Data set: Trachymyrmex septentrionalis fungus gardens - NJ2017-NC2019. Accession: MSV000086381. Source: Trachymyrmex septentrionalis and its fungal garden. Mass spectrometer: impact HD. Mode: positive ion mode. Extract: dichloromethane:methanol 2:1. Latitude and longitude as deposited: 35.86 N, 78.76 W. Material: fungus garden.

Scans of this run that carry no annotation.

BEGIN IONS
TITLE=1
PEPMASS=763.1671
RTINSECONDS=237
763.1667 14
479.1172 8
478.1149 28
477.1118 100
313.0558 7
169.0018 6
148.0213 4
147.0175 46
END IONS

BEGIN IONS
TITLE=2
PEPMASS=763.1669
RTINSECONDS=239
763.1677 12
479.1171 7
478.1142 27
477.1110 100
313.0562 4
148.0218 4
147.0173 42
END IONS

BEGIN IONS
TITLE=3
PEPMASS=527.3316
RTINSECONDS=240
527.3322 100
525.3138 24
524.2903 2
429.2933 4
281.1807 2
256.0811 3
233.0974 2
231.1199 2
175.1266 2
163.1245 2
147.0516 2
133.0730 2
125.0298 2
107.0518 2
END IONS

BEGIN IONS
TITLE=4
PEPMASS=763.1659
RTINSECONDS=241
763.1676 34
760.3361 4
479.1226 7
478.1164 23
477.1103 100
471.3398 4
313.0573 4
308.0141 4
245.0931 3
184.0482 6
148.0208 6
147.0181 41
END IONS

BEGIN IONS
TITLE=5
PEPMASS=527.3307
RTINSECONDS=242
527.3294 100
525.3141 69
524.3016 7
511.2919 6
317.1250 7
245.0976 7
241.1003 6
231.0824 7
227.0838 9
222.0934 10
184.0492 9
183.0978 7
159.0535 6
135.0502 6
END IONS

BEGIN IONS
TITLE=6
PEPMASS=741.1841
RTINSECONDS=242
739.3954 4
287.0424 16
148.0213 14
147.0172 100
119.0176 4
END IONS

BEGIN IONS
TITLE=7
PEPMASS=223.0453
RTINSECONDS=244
212.9836 7
210.9907 8
209.9917 32
208.9921 100
208.0113 12
207.0116 87
196.9537 9
192.9765 6
191.9796 16
190.9798 74
169.0129 6
162.9461 10
150.9989 15
73.0081 7
END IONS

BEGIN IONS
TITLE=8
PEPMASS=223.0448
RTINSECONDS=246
209.9901 12
208.9907 100
208.0148 17
207.0132 80
196.9579 11
191.9816 11
190.9812 76
169.0136 13
91.0202 8
END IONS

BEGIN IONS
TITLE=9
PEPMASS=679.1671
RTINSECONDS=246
287.0421 21
148.0207 10
147.0173 100
119.0183 6
END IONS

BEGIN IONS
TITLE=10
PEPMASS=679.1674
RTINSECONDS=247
288.0432 4
287.0410 22
148.0212 10
147.0173 100
119.0187 6
END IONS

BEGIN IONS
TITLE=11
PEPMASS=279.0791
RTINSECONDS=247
279.0796 100
220.0432 10
219.0379 76
202.0270 9
201.0258 92
183.0133 5
173.0281 11
END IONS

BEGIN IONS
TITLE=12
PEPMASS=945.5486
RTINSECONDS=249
472.3470 9
471.3430 25
453.3310 9
293.1083 9
239.0719 10
237.1298 18
233.1725 10
147.0389 7
147.0170 6
144.0817 9
143.0796 100
129.0253 8
125.0657 21
111.0140 6
END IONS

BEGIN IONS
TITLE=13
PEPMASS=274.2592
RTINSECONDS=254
274.2595 100
257.2495 4
256.2474 20
230.2299 2
212.2184 2
133.0737 1
106.0538 6
105.0383 2
102.0585 5
93.0343 2
91.0185 1
88.0401 10
81.0340 1
79.0168 1
END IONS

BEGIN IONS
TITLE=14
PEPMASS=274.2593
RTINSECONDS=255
274.2592 100
257.2479 6
256.2484 18
230.2284 3
215.0972 1
212.2157 2
133.0719 2
107.0567 2
106.0534 11
105.0359 2
102.0567 3
91.0187 1
88.0401 6
70.0238 2
END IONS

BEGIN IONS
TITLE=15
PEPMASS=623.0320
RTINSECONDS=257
623.0314 100
558.0148 29
541.0059 11
540.0040 84
477.9848 33
475.9893 22
457.9775 6
455.9829 19
415.9664 12
413.9702 15
393.9627 22
351.9509 9
331.9429 10
289.9295 6
END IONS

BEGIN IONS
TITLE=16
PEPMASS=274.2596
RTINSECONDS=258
274.2589 100
272.2242 10
256.2464 23
254.2338 5
189.0639 5
143.0540 5
133.0717 10
119.0562 7
106.0542 14
102.0577 8
91.0198 6
88.0414 5
END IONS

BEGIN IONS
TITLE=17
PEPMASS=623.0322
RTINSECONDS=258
623.0316 100
558.0146 31
541.0076 9
540.0040 92
477.9855 38
475.9887 23
457.9787 5
455.9823 18
415.9660 13
413.9701 13
393.9631 21
351.9485 9
331.9433 12
289.9303 6
END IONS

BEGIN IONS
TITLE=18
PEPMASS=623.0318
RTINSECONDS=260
623.0314 100
558.0161 31
541.0071 12
540.0035 96
477.9855 40
475.9887 22
457.9785 7
455.9826 18
415.9655 13
413.9701 16
393.9633 22
351.9503 9
331.9425 13
289.9297 8
END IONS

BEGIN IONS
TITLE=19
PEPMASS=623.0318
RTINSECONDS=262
623.0323 100
558.0157 28
541.0061 8
540.0043 86
477.9843 34
475.9898 17
457.9775 6
455.9824 16
415.9652 12
413.9710 12
393.9630 20
351.9503 7
331.9428 10
289.9307 6
END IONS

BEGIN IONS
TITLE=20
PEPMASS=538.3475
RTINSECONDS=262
521.3428 6
520.3359 19
502.3258 3
185.0547 8
184.0507 100
124.9696 4
104.0746 18
86.0606 5
END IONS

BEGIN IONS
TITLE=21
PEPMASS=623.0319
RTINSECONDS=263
623.0320 100
558.0145 30
541.0068 10
540.0045 95
477.9853 35
475.9897 19
457.9787 6
455.9829 18
415.9663 13
413.9701 12
393.9632 21
351.9507 9
331.9436 10
289.9302 8
END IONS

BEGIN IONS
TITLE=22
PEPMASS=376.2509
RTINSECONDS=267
376.2510 100
358.2370 3
303.1772 4
302.1734 34
294.1735 2
293.1739 14
292.1880 28
275.1608 13
219.0918 3
218.1082 8
209.1089 18
208.1261 5
126.0251 2
125.0408 3
END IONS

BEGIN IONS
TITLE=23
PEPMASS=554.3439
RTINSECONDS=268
554.3435 7
520.3377 4
511.3326 7
425.2054 3
424.2039 15
312.1074 4
256.0790 4
222.0704 4
185.0544 5
184.0509 100
124.9704 4
104.0744 15
END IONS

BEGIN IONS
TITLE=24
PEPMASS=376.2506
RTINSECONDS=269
376.2499 100
358.2376 2
303.1762 7
302.1733 36
293.1728 20
292.1890 29
275.1609 16
219.0920 3
218.1102 11
210.0957 3
209.1084 20
208.1237 4
126.0247 5
125.0392 3
END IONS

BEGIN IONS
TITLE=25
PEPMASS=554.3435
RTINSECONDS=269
554.3486 6
520.3383 4
425.2063 8
424.2042 37
258.0941 3
185.0529 3
184.0508 100
104.0740 28
86.0603 4
END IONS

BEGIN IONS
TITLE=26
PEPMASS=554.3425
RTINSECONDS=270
554.3396 7
552.3235 5
425.2099 5
424.2023 32
406.1904 7
381.1751 5
247.0689 5
203.1599 9
185.0519 9
184.0510 100
124.9696 4
121.0706 6
109.0688 6
104.0739 18
END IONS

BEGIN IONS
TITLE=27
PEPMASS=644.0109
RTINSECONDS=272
644.0142 30
642.2514 34
641.2523 49
627.2778 26
626.2701 54
625.2645 100
594.2482 23
593.2429 52
584.2551 35
583.2537 100
581.2252 31
566.2455 20
565.2430 60
165.0627 19
END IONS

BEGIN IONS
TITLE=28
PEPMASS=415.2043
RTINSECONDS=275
135.0521 14
120.0590 10
119.0547 100
117.0403 5
107.0529 14
91.0176 5
END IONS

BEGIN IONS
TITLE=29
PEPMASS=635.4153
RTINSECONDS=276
438.3402 20
437.3358 40
410.3438 35
409.3411 97
249.1685 19
207.1525 17
205.1386 61
204.1620 15
203.1591 100
201.1445 22
189.1415 18
175.1228 19
149.1068 24
119.0550 17
END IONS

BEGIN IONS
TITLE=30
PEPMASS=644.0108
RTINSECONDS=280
642.2628 48
641.4118 23
641.3726 20
641.2640 97
583.2523 44
567.2595 21
537.2155 22
511.2304 20
335.2096 83
333.1877 22
331.1765 40
279.2141 100
261.2052 21
243.1922 20
END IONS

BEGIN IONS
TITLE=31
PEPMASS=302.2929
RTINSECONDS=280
302.2926 100
300.2630 4
285.2840 6
284.2797 15
145.0715 3
131.0579 3
119.0575 6
109.0311 4
106.0522 7
102.0565 4
81.0337 4
END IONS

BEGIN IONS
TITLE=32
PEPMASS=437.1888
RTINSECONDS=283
437.1881 100
393.3394 7
303.1037 9
203.1589 17
201.1426 10
191.1566 9
189.1401 11
184.0528 7
147.0894 9
133.0729 12
121.0698 9
119.0572 9
107.0552 9
95.0505 10
END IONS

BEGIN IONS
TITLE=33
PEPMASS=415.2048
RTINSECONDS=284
413.2259 4
187.1266 3
183.0976 3
163.0847 4
159.0941 4
135.0524 12
133.0357 12
120.0592 11
119.0553 100
117.0383 3
107.0534 13
95.0510 5
91.0198 3
END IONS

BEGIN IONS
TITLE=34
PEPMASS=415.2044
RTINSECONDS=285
413.2212 4
396.3494 7
177.1034 7
147.0896 7
143.0596 5
139.0483 4
135.0525 16
133.0367 18
120.0592 12
119.0555 100
107.0524 13
93.0331 8
END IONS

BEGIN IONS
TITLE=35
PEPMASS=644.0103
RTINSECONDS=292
642.4069 63
642.2582 8
641.4038 100
641.2639 18
624.2584 8
623.2506 10
595.2606 6
583.2603 6
582.2419 4
563.2225 6
479.3448 6
446.1715 4
279.2186 6
185.0208 6
END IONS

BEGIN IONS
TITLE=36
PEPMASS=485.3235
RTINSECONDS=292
485.3230 100
483.3358 19
483.2518 13
467.3083 20
451.3166 16
235.1502 14
205.1373 13
193.1378 23
189.1404 24
185.1102 11
175.1250 17
163.0880 13
121.0710 15
107.0523 12
END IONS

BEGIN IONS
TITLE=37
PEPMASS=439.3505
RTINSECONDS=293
437.1871 33
204.1617 20
203.1585 100
191.1572 54
189.1427 41
153.0639 14
149.1053 13
147.0908 17
135.0881 19
133.0722 18
121.0705 17
119.0546 16
109.0697 12
107.0529 19
END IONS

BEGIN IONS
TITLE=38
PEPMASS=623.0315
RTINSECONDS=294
623.0319 100
558.0164 30
541.0072 10
540.0039 94
477.9844 33
475.9891 20
455.9825 19
415.9662 13
413.9704 14
393.9628 19
353.9445 6
351.9512 8
331.9422 12
289.9295 7
END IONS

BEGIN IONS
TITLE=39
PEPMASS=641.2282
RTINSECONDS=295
639.3890 23
639.2443 100
638.3919 31
623.2491 23
622.2333 18
621.2344 35
581.2015 20
580.2277 21
563.2300 35
555.2193 20
554.2119 74
519.2004 19
509.1795 46
185.0197 21
END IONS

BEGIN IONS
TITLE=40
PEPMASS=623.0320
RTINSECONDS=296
623.0316 100
558.0156 31
541.0084 11
540.0042 87
477.9852 34
475.9891 22
457.9799 5
455.9817 18
415.9656 12
413.9698 14
393.9627 21
351.9513 8
331.9426 10
289.9290 6
END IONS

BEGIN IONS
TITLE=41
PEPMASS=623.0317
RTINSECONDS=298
623.0315 100
610.2415 5
558.0140 28
541.0057 10
540.0035 91
477.9853 34
475.9891 21
457.9769 6
455.9823 17
415.9662 12
413.9700 13
393.9634 21
351.9497 8
331.9433 10
END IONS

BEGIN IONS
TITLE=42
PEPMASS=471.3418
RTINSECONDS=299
471.3407 100
453.3303 21
437.3410 16
233.1360 12
201.1423 13
193.1378 26
189.1402 16
187.1228 11
175.1251 14
145.0735 17
135.0877 13
121.0713 14
107.0536 11
95.0503 13
END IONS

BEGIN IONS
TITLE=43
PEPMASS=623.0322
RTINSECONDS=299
623.0315 100
558.0143 25
541.0062 8
540.0038 78
477.9848 32
475.9888 16
455.9821 17
415.9660 11
413.9691 12
393.9623 22
351.9499 7
331.9421 11
289.9296 6
287.9349 4
END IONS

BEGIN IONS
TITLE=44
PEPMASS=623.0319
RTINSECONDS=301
623.0319 100
558.0148 29
541.0068 10
540.0035 92
477.9850 35
475.9902 22
457.9781 7
455.9816 20
415.9647 12
413.9708 13
393.9621 23
351.9495 8
331.9417 9
289.9306 6
END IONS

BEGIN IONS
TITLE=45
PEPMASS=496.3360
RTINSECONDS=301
496.3372 12
493.3234 4
313.2586 4
185.0560 4
184.0505 100
124.9699 6
104.0743 20
END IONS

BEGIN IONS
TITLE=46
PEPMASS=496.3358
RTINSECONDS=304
496.3362 14
493.3193 8
478.3259 5
258.0933 3
185.0532 6
184.0507 100
124.9713 7
104.0732 17
95.0499 4
86.0611 8
END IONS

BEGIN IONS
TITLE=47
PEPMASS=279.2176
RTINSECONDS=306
173.1082 14
147.0892 11
135.0884 21
133.0720 14
117.0388 11
109.0697 32
107.0538 11
105.0358 14
95.0512 100
93.0344 30
91.0199 11
81.0323 88
79.0169 29
67.0146 43
END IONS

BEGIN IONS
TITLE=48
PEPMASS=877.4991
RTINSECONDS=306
877.5023 16
875.5162 14
843.4935 6
832.4578 6
831.4561 14
791.4285 5
773.4181 4
735.3990 6
720.4028 4
719.4000 12
705.3687 4
373.0985 4
185.0556 8
184.0511 100
END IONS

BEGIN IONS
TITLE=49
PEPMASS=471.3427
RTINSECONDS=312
471.3401 29
409.3399 45
205.1385 100
203.1591 69
201.1431 26
191.1561 20
189.1418 58
187.1263 28
177.1403 35
175.1248 22
147.0906 21
133.0722 28
121.0707 31
109.0695 21
END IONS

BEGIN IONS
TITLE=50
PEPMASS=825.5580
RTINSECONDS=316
825.5600 100
823.5354 2
823.4855 1
499.3381 2
497.2858 2
483.3629 4
349.2262 4
314.2651 1
313.2633 3
245.1222 2
227.1065 2
185.0540 2
184.0510 28
147.0171 2
END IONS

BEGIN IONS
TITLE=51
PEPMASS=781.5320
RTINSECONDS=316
781.5319 100
779.4869 1
779.4315 1
611.4635 1
591.2654 1
483.3088 1
481.3291 1
481.2929 1
409.1778 1
349.2281 1
321.2274 1
313.2610 1
184.0505 3
133.0576 1
END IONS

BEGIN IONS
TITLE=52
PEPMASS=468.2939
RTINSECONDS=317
468.2929 100
466.3026 7
465.2891 13
235.1504 9
233.1348 6
189.1412 8
187.1268 11
177.1398 5
177.0905 6
175.1249 5
133.0586 7
121.0712 4
119.0543 4
89.0252 5
END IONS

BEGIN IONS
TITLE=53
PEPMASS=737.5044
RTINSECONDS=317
737.5052 100
735.4088 1
734.5650 1
698.2584 1
437.1864 1
184.0510 2
END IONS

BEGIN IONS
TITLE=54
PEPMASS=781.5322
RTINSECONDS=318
781.5331 100
779.5519 1
779.4736 1
779.3970 1
778.5695 1
591.2524 1
465.2852 1
455.3066 1
321.2281 1
313.2577 1
259.1254 1
184.0509 2
133.0582 1
97.0676 1
END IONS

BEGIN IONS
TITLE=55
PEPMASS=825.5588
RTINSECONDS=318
825.5574 100
822.5421 2
497.2797 2
484.3695 6
483.3632 19
314.2642 5
313.2617 24
246.1247 3
245.1212 21
228.1160 3
227.1097 18
184.0502 26
171.0752 3
147.0163 3
END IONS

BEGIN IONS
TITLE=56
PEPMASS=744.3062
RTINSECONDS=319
744.3033 63
593.2682 16
592.2636 52
591.2602 54
559.2316 20
531.2350 16
521.2461 37
520.2445 100
519.2365 14
505.2194 22
493.2500 19
492.2487 58
461.2250 23
460.2204 56
END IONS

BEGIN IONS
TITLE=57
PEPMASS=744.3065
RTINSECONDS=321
744.3038 61
593.2673 17
592.2640 47
591.2595 51
559.2313 15
531.2347 14
521.2486 33
520.2438 100
519.2355 17
505.2195 19
493.2530 19
492.2471 54
461.2275 16
460.2205 45
END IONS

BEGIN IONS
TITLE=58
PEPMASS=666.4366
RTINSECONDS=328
666.4288 11
664.4175 9
663.4102 24
260.1589 6
259.1538 21
185.0541 5
184.0505 100
137.0305 3
END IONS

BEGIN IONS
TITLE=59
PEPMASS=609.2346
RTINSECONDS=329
609.2333 100
607.4268 17
607.2568 7
606.4238 60
605.4214 5
551.2212 14
550.2172 33
549.2119 66
537.2490 7
505.2112 7
504.2105 9
503.1999 5
477.1889 10
277.2028 6
END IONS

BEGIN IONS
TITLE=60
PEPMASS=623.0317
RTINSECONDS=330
623.0317 100
605.2401 12
558.0139 27
545.2170 11
541.0057 9
540.0037 86
477.9842 35
475.9894 20
455.9818 17
415.9655 12
413.9712 14
393.9630 20
351.9511 7
331.9427 11
END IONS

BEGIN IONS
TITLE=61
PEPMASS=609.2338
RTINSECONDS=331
609.2343 100
607.4241 24
606.4269 46
605.4235 13
552.2292 8
551.2242 9
550.2157 64
549.2097 96
533.2157 9
521.2159 10
505.2155 12
504.2185 11
477.1841 10
279.2173 7
END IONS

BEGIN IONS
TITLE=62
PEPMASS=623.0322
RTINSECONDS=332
623.0320 100
605.2397 13
558.0157 31
545.2166 12
541.0063 9
540.0036 87
477.9850 34
475.9895 21
455.9826 18
415.9656 12
413.9706 14
393.9630 24
351.9496 9
331.9413 12
END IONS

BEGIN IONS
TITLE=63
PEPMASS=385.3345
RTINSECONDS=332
385.3350 15
311.2979 31
310.2975 61
292.2845 23
282.3011 10
269.2895 23
268.2836 100
149.1060 14
123.0882 11
121.0700 10
109.0698 12
107.0523 12
97.0682 15
97.0306 11
END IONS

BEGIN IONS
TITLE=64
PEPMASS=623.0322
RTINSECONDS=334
623.0317 100
558.0134 29
541.0043 9
540.0039 91
477.9839 34
475.9894 17
457.9808 6
455.9819 18
415.9658 12
413.9692 11
393.9637 20
351.9503 8
331.9427 10
289.9306 7
END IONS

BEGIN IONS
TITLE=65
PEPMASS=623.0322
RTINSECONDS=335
623.0320 100
605.2400 21
573.2123 11
558.0143 29
545.2177 22
541.0059 12
540.0038 90
477.9842 35
475.9898 21
455.9821 17
415.9648 12
413.9698 13
393.9634 21
331.9424 11
END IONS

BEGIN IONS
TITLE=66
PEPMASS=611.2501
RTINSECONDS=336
609.2714 100
593.2464 4
592.2636 4
591.2601 11
550.2457 3
549.2446 7
533.2102 4
531.2407 3
519.2383 4
END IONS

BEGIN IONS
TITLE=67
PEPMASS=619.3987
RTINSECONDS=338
605.2388 18
573.2129 10
558.0152 31
545.2174 20
541.0047 7
540.0042 100
477.9850 33
475.9894 19
455.9824 18
415.9658 12
413.9687 11
393.9634 20
351.9510 7
331.9431 10
END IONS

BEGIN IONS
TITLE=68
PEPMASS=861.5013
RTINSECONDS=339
861.4994 21
859.5059 51
858.4918 13
815.4659 25
797.4514 11
775.4288 24
735.3950 11
689.3530 10
677.3990 10
665.3535 11
625.3190 12
440.3795 15
313.2625 24
184.0508 100
END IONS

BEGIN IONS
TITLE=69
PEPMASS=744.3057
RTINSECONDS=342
744.3053 11
593.2643 15
592.2646 36
591.2592 100
575.5006 11
573.4855 12
559.2319 23
532.2380 10
531.2360 19
520.2433 38
505.2180 10
492.2450 20
460.2223 23
184.0492 14
END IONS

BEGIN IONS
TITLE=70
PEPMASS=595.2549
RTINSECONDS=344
595.2552 100
593.4390 3
593.3926 3
593.2853 4
593.2470 5
567.2549 5
553.2816 4
536.2358 16
535.2288 25
508.2389 3
507.2338 4
462.1977 2
413.3709 2
395.3571 3
END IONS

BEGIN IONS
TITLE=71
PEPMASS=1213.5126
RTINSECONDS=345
609.2647 11
608.2575 38
607.2546 100
END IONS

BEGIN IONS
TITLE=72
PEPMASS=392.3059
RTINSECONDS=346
392.3073 7
375.2833 6
374.2925 10
263.1698 22
262.1621 100
236.1415 6
221.1548 6
178.0976 6
169.0774 6
164.0778 9
157.0741 6
145.0744 8
131.0583 6
107.0531 6
END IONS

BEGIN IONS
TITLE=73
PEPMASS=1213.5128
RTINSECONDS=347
610.2695 3
609.2655 13
608.2585 38
607.2550 100
END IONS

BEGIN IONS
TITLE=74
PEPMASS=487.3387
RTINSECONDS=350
485.3571 6
485.3247 7
485.1104 7
471.3325 7
470.3291 32
469.3261 100
427.3128 7
425.3324 9
424.3239 6
423.3182 21
381.3016 8
189.1405 6
107.0532 5
95.0507 5
END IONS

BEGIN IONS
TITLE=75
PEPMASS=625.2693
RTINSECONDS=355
625.2666 17
623.2819 4
623.0321 27
622.0290 100
566.2488 5
565.2431 7
558.0172 5
540.0038 14
539.2579 3
538.2554 8
477.9854 6
393.9634 4
END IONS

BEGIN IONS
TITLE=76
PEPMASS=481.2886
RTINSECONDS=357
481.2878 100
479.3418 5
479.3127 6
384.3268 2
383.3219 4
373.2253 3
356.2182 14
355.2144 52
END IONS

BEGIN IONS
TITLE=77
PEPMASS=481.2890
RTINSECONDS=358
481.2878 100
479.3414 11
415.3491 2
383.3206 4
373.2263 2
356.2175 12
355.2151 48
168.0402 5
165.0672 2
153.0653 3
140.0426 3
END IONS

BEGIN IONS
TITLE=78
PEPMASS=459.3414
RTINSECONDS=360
457.3457 100
456.3498 35
440.3553 9
439.3511 27
422.3454 18
421.3401 50
409.3385 7
315.2188 7
191.0864 9
165.0663 28
149.1071 11
133.0724 9
123.0863 8
121.0715 8
END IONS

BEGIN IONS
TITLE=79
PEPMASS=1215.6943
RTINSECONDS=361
631.2551 4
627.2678 7
626.2672 42
625.2662 100
624.2551 4
623.2484 10
611.2760 8
610.2711 33
609.2705 95
607.2522 5
591.2571 5
END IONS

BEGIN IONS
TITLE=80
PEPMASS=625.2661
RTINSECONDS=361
625.2654 8
623.2527 6
623.0325 26
622.0291 100
565.2438 4
558.0145 5
540.0043 14
538.2557 4
477.9861 5
393.9631 4
END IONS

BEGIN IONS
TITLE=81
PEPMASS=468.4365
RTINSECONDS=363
468.4369 55
466.3325 4
465.3334 5
453.3326 11
369.3459 26
368.3434 100
329.3123 4
328.3098 13
312.2871 12
311.2830 56
109.0682 4
102.0587 11
END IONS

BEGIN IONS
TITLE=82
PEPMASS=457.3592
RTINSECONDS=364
455.3463 100
440.3555 9
439.3508 18
438.3428 6
437.3359 19
422.3448 10
421.3409 37
193.1367 7
189.1392 7
175.1241 8
173.1079 8
133.0728 7
121.0708 8
109.0688 8
END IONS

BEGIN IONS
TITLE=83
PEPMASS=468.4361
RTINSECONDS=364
468.4367 50
465.3265 4
454.3300 3
453.3297 10
369.3445 30
368.3425 100
328.3108 15
312.2857 12
311.2820 74
159.0935 3
135.0854 3
109.0682 3
102.0573 15
81.0338 4
END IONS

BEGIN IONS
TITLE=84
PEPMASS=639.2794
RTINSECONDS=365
639.2830 100
637.2667 66
622.2730 32
621.2703 83
607.2579 16
603.2565 33
589.2403 24
579.2610 21
577.2418 34
562.2546 16
561.2489 42
559.2307 35
553.2692 21
552.2699 36
END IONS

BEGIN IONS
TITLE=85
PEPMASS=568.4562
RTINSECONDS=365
568.4558 25
565.4365 4
394.3626 6
370.3459 4
369.3459 26
368.3430 100
328.3121 6
312.2840 7
311.2823 26
184.0568 3
123.0871 20
102.0579 8
95.0513 3
END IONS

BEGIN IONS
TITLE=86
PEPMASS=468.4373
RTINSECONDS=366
468.4364 46
411.3250 3
369.3456 27
368.3441 100
329.3166 5
328.3091 14
312.2849 18
311.2824 77
184.1446 3
123.0866 6
109.0718 4
102.0578 13
85.0300 4
84.0447 5
END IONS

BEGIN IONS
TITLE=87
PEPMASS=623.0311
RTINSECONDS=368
623.0320 100
591.2595 21
559.2308 10
558.0145 24
541.0058 10
540.0031 78
536.2388 13
531.2369 12
477.9838 30
475.9893 17
455.9822 13
415.9644 10
413.9702 10
393.9633 16
END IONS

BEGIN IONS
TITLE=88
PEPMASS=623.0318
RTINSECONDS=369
623.0317 100
621.2719 10
592.2623 11
591.2600 24
573.2117 5
559.2322 6
558.0131 11
541.0093 5
540.0037 42
536.2393 9
531.2358 8
477.9846 16
475.9912 5
455.9813 6
END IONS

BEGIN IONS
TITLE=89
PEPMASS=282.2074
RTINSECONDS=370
282.2067 100
212.1190 3
211.1149 13
210.1069 8
135.0700 5
134.0678 80
END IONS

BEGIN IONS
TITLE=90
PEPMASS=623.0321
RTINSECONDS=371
623.0322 100
621.2704 38
592.2639 12
591.2588 27
561.2459 8
559.2333 7
558.0148 14
549.2481 6
540.0038 36
531.2380 10
477.9862 14
475.9900 5
455.9813 4
393.9622 4
END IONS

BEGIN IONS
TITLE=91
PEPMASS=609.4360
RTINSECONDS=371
607.2551 100
549.2452 4
548.2369 9
547.2324 17
475.2086 6
412.3600 4
411.3549 13
393.3446 11
END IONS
